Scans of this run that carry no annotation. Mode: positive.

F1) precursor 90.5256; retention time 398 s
[79.016:100];
[88.022:61];
[88.000:46]

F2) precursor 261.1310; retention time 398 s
[261.131:100];
[97.123:16];
[227.053:11];
[222.183:10];
[217.145:9];
[189.991:9];
[158.890:7];
[183.044:7];
[203.129:4]

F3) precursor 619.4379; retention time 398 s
[619.441:100];
[298.188:9];
[315.219:9];
[367.283:9];
[617.707:8];
[457.163:8];
[348.773:8];
[616.463:7];
[617.472:7];
[136.053:7];
[461.317:7];
[593.180:7];
[259.152:7];
[312.195:7];
[617.855:7];
[349.167:7];
[438.761:7];
[319.143:7]

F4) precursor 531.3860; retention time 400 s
[531.388:100];
[385.241:10];
[511.023:10];
[399.161:9];
[497.811:9];
[233.075:9];
[529.168:9];
[166.135:8];
[529.353:8];
[209.088:8];
[474.750:8];
[123.039:8];
[513.358:8];
[365.173:7];
[162.107:7];
[177.036:7];
[357.276:7];
[237.149:7]

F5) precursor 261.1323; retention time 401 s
[261.131:100];
[249.142:15];
[220.906:13];
[203.143:12];
[204.156:8];
[197.056:7];
[228.841:6];
[203.807:3]

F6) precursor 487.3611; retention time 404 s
[487.361:100];
[485.368:10];
[453.337:7];
[195.028:7];
[429.205:6];
[216.172:6];
[295.082:6];
[416.246:6];
[410.226:6];
[135.124:6];
[399.268:6];
[253.072:6];
[312.258:6];
[471.338:6];
[259.084:6];
[150.004:5];
[173.110:5];
[311.284:5]

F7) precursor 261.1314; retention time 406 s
[261.132:100];
[222.180:23];
[226.140:23];
[194.937:20];
[152.953:19];
[203.141:16];
[84.958:15];
[121.107:12];
[140.021:12];
[130.992:3]

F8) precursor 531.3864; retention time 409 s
[531.387:100];
[471.231:4];
[199.141:4];
[383.267:4];
[227.056:4];
[359.197:4];
[295.200:4];
[439.763:4];
[271.188:4];
[325.112:4];
[499.505:4];
[357.013:3];
[513.366:3];
[271.158:3];
[511.370:3];
[205.150:3];
[528.299:3];
[247.133:3]

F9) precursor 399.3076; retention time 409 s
[399.311:100];
[88.075:12];
[311.295:10];
[390.721:10];
[388.212:9];
[131.079:8];
[296.287:8];
[381.263:8];
[262.913:8];
[269.228:8];
[129.054:8];
[314.220:8];
[397.382:8];
[227.056:7];
[137.135:7];
[312.304:7];
[365.330:7];
[260.069:7]

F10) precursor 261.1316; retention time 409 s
[261.133:100];
[220.936:28];
[217.142:24];
[259.283:21];
[226.143:19];
[203.134:17];
[217.121:14];
[90.979:14]

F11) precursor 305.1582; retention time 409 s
[305.160:100];
[171.076:24];
[289.194:22];
[168.987:21];
[99.081:18];
[195.109:17];
[229.215:14];
[222.097:5];
[119.909:2]

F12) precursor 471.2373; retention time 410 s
[471.237:100];
[142.936:9];
[446.272:9];
[241.166:8];
[367.299:8];
[109.063:8];
[391.358:8];
[370.690:7];
[400.287:7];
[427.206:7];
[111.080:7];
[227.182:7];
[191.032:7];
[277.135:7];
[133.078:7];
[187.155:6];
[312.167:6];
[422.261:6]

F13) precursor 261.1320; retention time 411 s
[261.132:100];
[214.047:19];
[208.140:16];
[197.042:14];
[203.137:14];
[194.054:7]

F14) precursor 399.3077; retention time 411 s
[399.310:100];
[311.297:19];
[331.230:10];
[263.092:10];
[289.137:10];
[218.166:9];
[97.102:9];
[125.984:9];
[364.752:9];
[153.052:8];
[312.312:8];
[245.125:7];
[261.252:7];
[218.143:7];
[239.238:7];
[287.137:7];
[283.962:7];
[273.108:7]

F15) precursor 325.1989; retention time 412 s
[325.198:100];
[323.254:40];
[307.197:39];
[113.949:38];
[275.290:34];
[154.060:33];
[247.077:33];
[127.074:32];
[285.275:32];
[153.057:31];
[291.161:31];
[299.271:31];
[247.239:30];
[306.176:29];
[249.224:29];
[300.905:29];
[217.130:28];
[285.191:27]

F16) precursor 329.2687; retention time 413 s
[311.262:100];
[282.282:87];
[237.222:86];
[149.134:56];
[329.273:52];
[219.211:47];
[125.092:46];
[111.117:44];
[327.246:41];
[95.084:41];
[151.151:40];
[135.112:39];
[113.130:39];
[133.084:39];
[93.065:37];
[97.064:36];
[100.074:35];
[233.093:35]

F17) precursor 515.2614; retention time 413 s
[515.263:100];
[435.372:17];
[513.335:11];
[309.244:9];
[396.200:8];
[135.059:8];
[348.245:8];
[158.967:7];
[123.042:7];
[395.183:7];
[429.254:7];
[454.384:7];
[470.234:7];
[89.058:6];
[267.116:6];
[351.241:6];
[432.170:6];
[513.372:6]

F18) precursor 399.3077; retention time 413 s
[399.308:100];
[311.291:12];
[339.260:8];
[281.195:5];
[199.137:5];
[149.135:5];
[213.119:5];
[360.730:5];
[383.255:5];
[343.153:4];
[397.330:4];
[367.722:4];
[299.199:4];
[340.272:4];
[229.193:4];
[267.126:4];
[306.284:4];
[312.289:3]

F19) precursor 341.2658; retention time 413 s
[341.271:100];
[300.284:17];
[301.223:17];
[282.157:16];
[170.088:16];
[339.247:16];
[95.092:14];
[324.301:14];
[209.166:13];
[190.161:13];
[322.697:13];
[255.197:12];
[287.137:11];
[271.263:9];
[283.241:9];
[313.205:8];
[141.085:7]

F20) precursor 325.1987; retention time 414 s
[325.201:100];
[98.980:61];
[213.090:49];
[110.104:45];
[323.280:43];
[285.325:37];
[178.137:35];
[309.174:32];
[95.082:30];
[211.099:25];
[123.114:22];
[185.050:17];
[235.161:13]

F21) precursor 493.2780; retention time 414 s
[413.322:100];
[414.326:24];
[443.950:12];
[491.375:12];
[219.078:10];
[137.098:9];
[343.223:9];
[406.707:9];
[97.105:9];
[123.117:8];
[465.301:8];
[491.308:8];
[109.106:8];
[413.393:8];
[165.092:8];
[269.169:8];
[220.926:8];
[211.131:8]

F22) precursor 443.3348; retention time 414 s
[443.336:100];
[389.175:10];
[371.165:9];
[441.316:6];
[436.255:6];
[187.149:5];
[343.157:5];
[224.148:5];
[399.149:5];
[401.395:5];
[311.200:5];
[435.229:5];
[187.116:5];
[193.128:5];
[277.158:5];
[374.335:5];
[127.072:5];
[198.052:5]

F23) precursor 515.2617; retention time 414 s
[515.264:100];
[435.367:23];
[445.221:10];
[395.310:9];
[210.117:9];
[513.366:8];
[195.128:8];
[495.988:8];
[435.304:8];
[107.966:7];
[222.150:7];
[394.957:7];
[452.321:7];
[101.065:7];
[222.188:7];
[274.185:7];
[151.105:6];
[434.490:6]

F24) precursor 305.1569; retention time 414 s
[305.157:100];
[293.184:30];
[90.971:27];
[213.105:27];
[207.982:26];
[301.144:22];
[270.146:21];
[92.944:21];
[303.259:17];
[285.100:13]

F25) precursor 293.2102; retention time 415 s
[293.212:100];
[151.114:73];
[281.075:53];
[223.129:51];
[151.088:47];
[126.100:47];
[95.051:44];
[123.079:44];
[181.103:44];
[121.104:39];
[237.143:39];
[291.194:39];
[145.101:37];
[177.121:36];
[147.074:35];
[226.942:32];
[209.114:31];
[163.109:30]

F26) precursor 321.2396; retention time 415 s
[321.236:100];
[241.116:34];
[227.173:25];
[149.033:25];
[275.276:23];
[209.111:21];
[279.228:21];
[300.961:16];
[319.278:15];
[282.324:13];
[259.004:11];
[318.386:9]

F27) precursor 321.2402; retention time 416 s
[321.243:100];
[161.090:42];
[133.068:27];
[151.100:24];
[281.205:23];
[319.221:20];
[251.078:19];
[123.081:16]

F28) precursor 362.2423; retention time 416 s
[362.243:100];
[360.363:60];
[268.299:45];
[95.092:26];
[235.955:26];
[352.817:25];
[271.315:24];
[182.934:23];
[195.125:23];
[246.861:23];
[277.158:23];
[345.169:21];
[119.091:19];
[239.247:19];
[281.089:19];
[354.213:19];
[91.055:19];
[82.941:18]

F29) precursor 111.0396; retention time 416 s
[100.012:100];
[88.019:97];
[97.030:90];
[101.007:62];
[109.021:61];
[90.990:32];
[91.986:32]

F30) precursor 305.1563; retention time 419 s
[305.156:100];
[216.904:18];
[191.106:12];
[250.961:12];
[298.349:10];
[223.070:10];
[260.888:9];
[238.902:9];
[122.085:8]

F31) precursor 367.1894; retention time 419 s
[367.192:100];
[142.933:45];
[321.138:25];
[213.067:21];
[221.130:20];
[314.703:20];
[317.179:19];
[177.049:19];
[327.185:19];
[365.139:18];
[327.224:18];
[339.187:18];
[283.841:18];
[112.074:17];
[365.200:17];
[233.105:16];
[316.265:16];
[273.058:15]

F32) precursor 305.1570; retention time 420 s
[305.159:100];
[265.142:11];
[193.073:11];
[215.064:8];
[299.922:8];
[264.206:8];
[248.047:7];
[283.921:7];
[145.094:6];
[235.759:6];
[251.942:1]

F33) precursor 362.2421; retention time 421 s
[362.240:100];
[226.956:33];
[360.361:22];
[360.333:21];
[291.160:19];
[360.351:19];
[159.035:17];
[340.170:17];
[319.206:17];
[323.176:16];
[328.186:16];
[360.323:16];
[158.972:15];
[331.327:15];
[299.219:14];
[344.234:14];
[281.192:13];
[358.137:11]

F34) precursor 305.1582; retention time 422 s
[305.158:100];
[184.869:27];
[127.148:22];
[263.204:20];
[262.917:18];
[245.240:17];
[220.069:16];
[301.130:15];
[235.039:15];
[303.184:14];
[297.930:11];
[222.102:10]

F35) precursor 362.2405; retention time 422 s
[362.241:100];
[226.954:49];
[360.355:43];
[221.154:30];
[272.250:29];
[209.049:28];
[360.328:23];
[203.038:22];
[252.290:22];
[282.863:21];
[268.297:21];
[342.302:21];
[139.146:21];
[321.251:20];
[90.977:19];
[344.227:19];
[240.193:18];
[219.046:16]

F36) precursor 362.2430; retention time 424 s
[362.242:100];
[158.962:16];
[294.932:15];
[149.021:14];
[226.957:13];
[332.179:13];
[212.063:13];
[175.042:12];
[311.116:11];
[203.060:11];
[219.020:11];
[293.191:11];
[342.656:11];
[360.386:11];
[265.139:9];
[91.051:8];
[299.209:8];
[328.681:3]

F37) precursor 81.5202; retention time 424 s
[79.015:100]

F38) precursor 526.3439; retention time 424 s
[526.339:100];
[166.092:12];
[499.322:12];
[354.239:12];
[147.105:12];
[457.273:11];
[523.302:11];
[303.060:11];
[524.354:11];
[524.292:11];
[231.056:10];
[393.100:10];
[229.148:10];
[484.382:10];
[245.150:10];
[524.454:10];
[392.308:10];
[524.012:10]

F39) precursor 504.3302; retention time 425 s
[504.328:100];
[501.370:11];
[265.171:9];
[119.098:9];
[199.112:8];
[473.260:8];
[80.054:8];
[488.838:7];
[427.310:7];
[117.095:7];
[172.132:7];
[215.091:6];
[269.107:6];
[447.391:6];
[275.280:6];
[287.147:6];
[289.197:6];
[299.257:6]

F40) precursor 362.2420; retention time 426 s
[362.241:100];
[226.948:20];
[251.132:18];
[311.183:15];
[360.371:15];
[252.123:14];
[360.227:14];
[342.207:14];
[323.180:12];
[191.065:12];
[268.304:12];
[310.905:11];
[90.988:8];
[247.105:8];
[149.023:8];
[301.123:7];
[305.201:5];
[342.324:3]

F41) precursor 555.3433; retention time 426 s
[555.346:100];
[476.770:84];
[553.362:79];
[484.275:77];
[476.281:75];
[287.150:73];
[552.989:68];
[362.198:65];
[95.088:62];
[362.933:61];
[391.221:58];
[455.301:57];
[123.090:55];
[311.179:55];
[433.748:55];
[353.176:54];
[518.342:54];
[121.098:52]

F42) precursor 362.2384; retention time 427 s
[362.240:100];
[226.953:37];
[360.352:29];
[149.021:24];
[273.174:24];
[301.144:23];
[342.291:22];
[360.239:21];
[360.265:20];
[191.181:19];
[146.036:19];
[201.142:18];
[261.052:18];
[317.171:18];
[189.010:17];
[232.056:17];
[335.171:15];
[245.082:14]

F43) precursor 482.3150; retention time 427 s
[482.311:100];
[80.052:13];
[243.157:12];
[102.068:11];
[347.173:11];
[167.081:10];
[196.172:10];
[226.948:9];
[446.751:9];
[283.010:9];
[298.917:9];
[250.183:9];
[480.771:9];
[146.115:8];
[173.099:8];
[336.342:8];
[450.254:8];
[127.083:8]

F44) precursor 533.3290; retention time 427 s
[533.333:100];
[433.156:99];
[454.274:50];
[531.379:41];
[435.191:39];
[462.257:37];
[226.951:37];
[432.754:37];
[288.146:35];
[419.150:34];
[447.161:34];
[145.099:33];
[348.163:33];
[323.112:32];
[282.883:32];
[383.150:30];
[418.218:30];
[383.204:29]

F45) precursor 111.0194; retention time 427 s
[111.023:100];
[107.013:99];
[97.007:84];
[97.027:81];
[106.015:65];
[79.015:46]

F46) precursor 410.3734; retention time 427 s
[410.374:100];
[376.316:81];
[196.200:49];
[213.122:47];
[367.383:45];
[355.746:41];
[269.143:41];
[350.335:41];
[259.078:39];
[232.068:39];
[224.201:38];
[340.346:38];
[315.318:37];
[349.326:37];
[311.302:36];
[370.222:36];
[335.164:35];
[355.341:35]

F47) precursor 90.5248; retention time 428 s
[79.016:100];
[88.022:46];
[79.092:14]

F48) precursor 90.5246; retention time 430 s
[88.022:100];
[79.017:57];
[90.524:49]

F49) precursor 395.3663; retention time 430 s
[395.368:100];
[145.102:37];
[133.101:34];
[107.069:33];
[199.160:31];
[393.215:30];
[117.076:21];
[176.116:19];
[255.209:19];
[285.174:18];
[331.198:18];
[173.140:17];
[202.171:17];
[273.115:17];
[313.187:17];
[97.106:16];
[163.988:16];
[350.198:16]

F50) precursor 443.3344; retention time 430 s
[443.338:100];
[441.225:90];
[311.293:83];
[255.207:46];
[159.118:39];
[425.351:37];
[109.106:36];
[325.309:36];
[113.056:35];
[421.162:32];
[441.335:32];
[361.146:31];
[292.054:31];
[139.151:30];
[214.108:29];
[376.896:29];
[187.149:29];
[225.117:28]

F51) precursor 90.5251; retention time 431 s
[88.023:100];
[79.017:73]

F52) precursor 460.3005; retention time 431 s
[460.304:100];
[177.121:24];
[141.050:20];
[458.325:20];
[285.235:18];
[405.203:17];
[313.268:17];
[383.276:17];
[429.279:17];
[380.160:16];
[438.182:15];
[247.092:15];
[384.274:15];
[153.108:14];
[417.303:14];
[121.098:14];
[298.098:14];
[329.201:14]

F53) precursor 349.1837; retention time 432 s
[349.184:100];
[95.086:21];
[302.246:20];
[138.048:19];
[125.125:18];
[347.263:18];
[303.244:18];
[267.158:18];
[289.154:18];
[347.195:17];
[285.177:15];
[143.135:14];
[326.214:13];
[333.315:10];
[304.256:8];
[265.207:7];
[223.740:2]

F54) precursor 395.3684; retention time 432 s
[395.372:100];
[303.182:92];
[393.216:80];
[105.070:76];
[139.144:58];
[267.161:54];
[353.280:50];
[288.920:49];
[188.032:46];
[173.131:45];
[329.316:45];
[112.125:44];
[177.113:42];
[95.088:41];
[129.067:41];
[175.145:41];
[155.107:39];
[276.261:39]

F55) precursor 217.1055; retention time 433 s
[217.103:100];
[135.106:21];
[192.107:21];
[201.224:16];
[168.067:6]

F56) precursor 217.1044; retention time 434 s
[217.105:100];
[84.005:21];
[82.030:20];
[174.974:20];
[90.979:20];
[181.049:14]

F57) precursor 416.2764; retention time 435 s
[416.278:100];
[150.130:28];
[340.259:22];
[203.066:21];
[303.303:20];
[141.055:19];
[374.081:19];
[354.239:19];
[369.208:17];
[340.308:16];
[330.900:16];
[231.117:16];
[222.937:15];
[372.201:15];
[159.058:14];
[289.228:13];
[355.255:13];
[343.051:12]

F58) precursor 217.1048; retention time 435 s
[217.104:100];
[90.975:19];
[158.970:17];
[197.009:14];
[209.797:10];
[156.048:10];
[212.138:7]

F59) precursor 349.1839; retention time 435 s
[349.184:100];
[327.848:33];
[347.261:28];
[175.143:25];
[272.168:23];
[321.312:18];
[227.209:17];
[235.198:16];
[268.269:16];
[252.227:15];
[191.178:15];
[304.270:13];
[309.195:13];
[281.179:11];
[334.272:11];
[88.994:2]

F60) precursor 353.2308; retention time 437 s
[338.344:100];
[158.967:78];
[166.097:75];
[305.215:74];
[226.966:70];
[195.100:69];
[145.106:68];
[82.003:67];
[311.295:67];
[331.305:66];
[335.324:66];
[135.006:65];
[351.256:65];
[351.342:64];
[163.109:60];
[321.300:59];
[181.073:58];
[111.120:56]

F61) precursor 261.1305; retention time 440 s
[261.130:100];
[252.142:10];
[180.939:10];
[217.001:9];
[136.921:8];
[151.113:7];
[244.111:6]

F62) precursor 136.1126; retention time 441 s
[136.113:100];
[117.958:4]

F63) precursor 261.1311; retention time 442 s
[261.131:100];
[203.143:21];
[151.135:12];
[227.065:9];
[222.180:8];
[220.944:7]

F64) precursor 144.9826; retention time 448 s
[144.981:100];
[121.965:74];
[131.962:36];
[111.996:18];
[141.045:14];
[84.960:13];
[103.958:12];
[126.971:12];
[104.010:10];
[103.954:10];
[132.878:7]

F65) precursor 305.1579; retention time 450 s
[305.158:100];
[303.223:16];
[123.141:12];
[265.206:11];
[156.107:10];
[216.081:10];
[252.297:10];
[293.218:8];
[284.868:8];
[289.153:7];
[301.130:5];
[303.250:5];
[303.129:3]

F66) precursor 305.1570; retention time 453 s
[305.157:100];
[303.225:18];
[275.141:13];
[263.185:12];
[90.979:9];
[236.984:9];
[165.080:9];
[289.164:9];
[283.862:8];
[285.305:8];
[303.147:7]

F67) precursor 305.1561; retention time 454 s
[305.160:100];
[247.224:22];
[303.227:16];
[141.166:15];
[89.058:14];
[259.248:14];
[169.042:14];
[303.282:13];
[121.102:12];
[249.859:12];
[265.158:11]

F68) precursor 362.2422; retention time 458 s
[362.241:100];
[226.951:32];
[173.099:24];
[226.984:24];
[320.246:22];
[360.220:21];
[342.303:19];
[276.142:14];
[209.126:14];
[254.092:14];
[305.268:14];
[360.137:14];
[360.367:11];
[91.980:11];
[289.194:10];
[223.026:7];
[346.194:6];
[227.071:4]

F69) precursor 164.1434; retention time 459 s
[164.144:100];
[124.090:14];
[122.068:11];
[149.118:9];
[100.967:6]

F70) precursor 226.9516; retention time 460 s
[158.965:100];
[90.977:83];
[212.147:55];
[223.909:51];
[140.996:48];
[163.942:47];
[209.149:29];
[113.058:26];
[116.975:17]

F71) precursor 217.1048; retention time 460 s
[217.104:100];
[80.951:23];
[158.968:19];
[199.129:19]

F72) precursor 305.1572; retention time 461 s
[305.160:100];
[257.109:14];
[263.162:12];
[230.787:7];
[301.368:6]

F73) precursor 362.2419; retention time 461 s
[362.238:100];
[226.950:31];
[332.172:13];
[227.960:12];
[184.888:11];
[127.045:11];
[158.960:10];
[342.310:8];
[325.894:8];
[250.221:7];
[301.209:6];
[358.363:5];
[310.158:3];
[360.046:3]

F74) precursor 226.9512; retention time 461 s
[158.963:100];
[90.977:62];
[186.958:35];
[130.012:35];
[184.166:33];
[83.081:32];
[105.941:32];
[128.934:26];
[129.967:26];
[101.077:25];
[109.102:24];
[160.837:23];
[145.927:23];
[143.965:22];
[197.073:21];
[183.090:19];
[191.150:19];
[195.078:18]

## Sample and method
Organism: Homo sapiens
Acquired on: maXis
Material: phone surface swab
Method: maXis Impact, ESI positive
Extract: ethanol-water (1:1)
Time: 4 months after first collection (Time2)
Dataset: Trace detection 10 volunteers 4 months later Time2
